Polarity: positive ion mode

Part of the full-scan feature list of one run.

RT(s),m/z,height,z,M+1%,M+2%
850,649.398,1.2e2,-,-,-
850,881.413,9.8e1,1,62,-
850,563.382,5.2e1,-,-,-
850,897.418,4.9e1,-,-,-
850,1027.476,3.4e1,-,-,-
850,746.465,3.4e1,-,-,-
850,586.409,3.2e1,-,-,-
850,1002.588,9.7e1,1,54,-
850,291.193,9.4e1,-,-,-
850,816.440,9.3e1,-,-,-
850,1008.543,8.5e1,-,-,-
850,632.396,8.3e1,-,-,-
850,299.195,8.0e1,1,32,-
850,643.445,6.4e1,-,-,-
850,808.440,5.7e1,2,55,-
850,409.261,4.8e1,-,-,-
850,725.447,4.3e1,-,-,-
850,359.223,3.6e1,-,-,-
850,512.227,3.5e1,-,-,-
850,858.516,3.5e1,-,-,-
850,844.410,3.4e1,-,-,-
851,233.151,5.9e1,-,-,-
851,347.233,5.8e1,-,-,-
851,395.249,5.7e1,-,-,-
851,409.265,5.2e1,-,-,-
851,382.243,4.5e1,-,-,-
851,547.386,3.5e1,-,-,-
851,658.301,3.4e1,-,-,-
851,365.242,9.3e1,1,29,-
851,419.196,9.3e1,2,49,-
851,910.474,7.2e1,2,84,-
851,614.391,6.2e1,-,-,-
851,470.275,5.5e1,-,-,-
851,1041.475,4.3e1,-,-,-
851,903.490,4.2e1,-,-,-
851,853.417,4.1e1,-,-,-
851,417.194,4.1e1,-,-,-
852,811.525,4.3e1,-,-,-
852,880.561,3.9e1,-,-,-
852,251.164,3.7e1,-,-,-
852,1026.488,3.6e1,-,-,-
852,519.363,3.2e1,-,-,-
852,355.278,6.5e1,-,-,-
852,646.398,6.3e1,-,-,-
852,662.392,3.9e1,-,-,-
852,935.323,3.6e1,-,-,-
853,815.938,1.0e2,1,66,-
853,775.452,3.9e1,-,-,-
853,631.393,1.2e2,-,-,-
853,574.391,8.1e1,-,-,-
853,488.335,7.7e1,-,-,-
853,513.737,7.5e1,-,-,-
853,503.355,6.9e1,-,-,-
853,140.993,5.2e1,-,-,-
853,167.108,4.7e1,-,-,-
853,579.373,4.2e1,-,-,-
853,741.449,4.0e1,-,-,-
853,385.244,3.5e1,-,-,-
853,879.417,3.4e1,-,-,-
853,933.530,3.3e1,-,-,-
854,517.350,1.0e2,-,-,-
854,834.440,9.0e1,-,-,-
854,182.960,7.7e1,-,-,-
854,307.217,7.6e1,-,-,-
854,771.493,6.5e1,-,-,-
854,367.139,5.9e1,-,-,-
854,823.940,5.2e1,2,108,-
854,318.207,3.8e1,-,-,-
854,912.475,3.4e1,-,-,-
854,529.379,1.1e2,1,49,-
854,632.401,9.6e1,-,-,-
854,851.398,8.6e1,-,-,-
854,399.251,8.3e1,-,-,-
854,585.416,6.2e1,-,-,-
854,986.587,6.0e1,-,-,-
854,647.394,5.8e1,-,-,-
854,752.496,5.5e1,1,68,-
854,827.528,5.3e1,-,-,-
854,369.138,4.0e1,-,-,-
854,588.393,3.5e1,-,-,-
854,419.697,3.5e1,-,-,-
854,998.347,3.4e1,-,-,-
854,1009.555,3.4e1,-,-,-
855,649.405,1.2e2,1,61,47
855,619.415,1.1e2,-,-,-
855,661.396,6.3e1,-,-,-
855,853.396,5.5e1,-,-,-
855,233.148,5.1e1,-,-,-
855,787.483,4.7e1,-,-,-
855,427.193,3.8e1,-,-,-
855,418.699,7.8e1,-,-,-
855,625.444,5.7e1,-,-,-
855,395.254,5.4e1,-,-,-
855,391.274,5.0e1,-,-,-
855,641.435,4.8e1,-,-,-
855,518.351,4.8e1,-,-,-
855,613.378,4.6e1,-,-,-
855,579.385,3.8e1,-,-,-
855,807.944,3.8e1,-,-,-
855,512.235,3.4e1,-,-,-
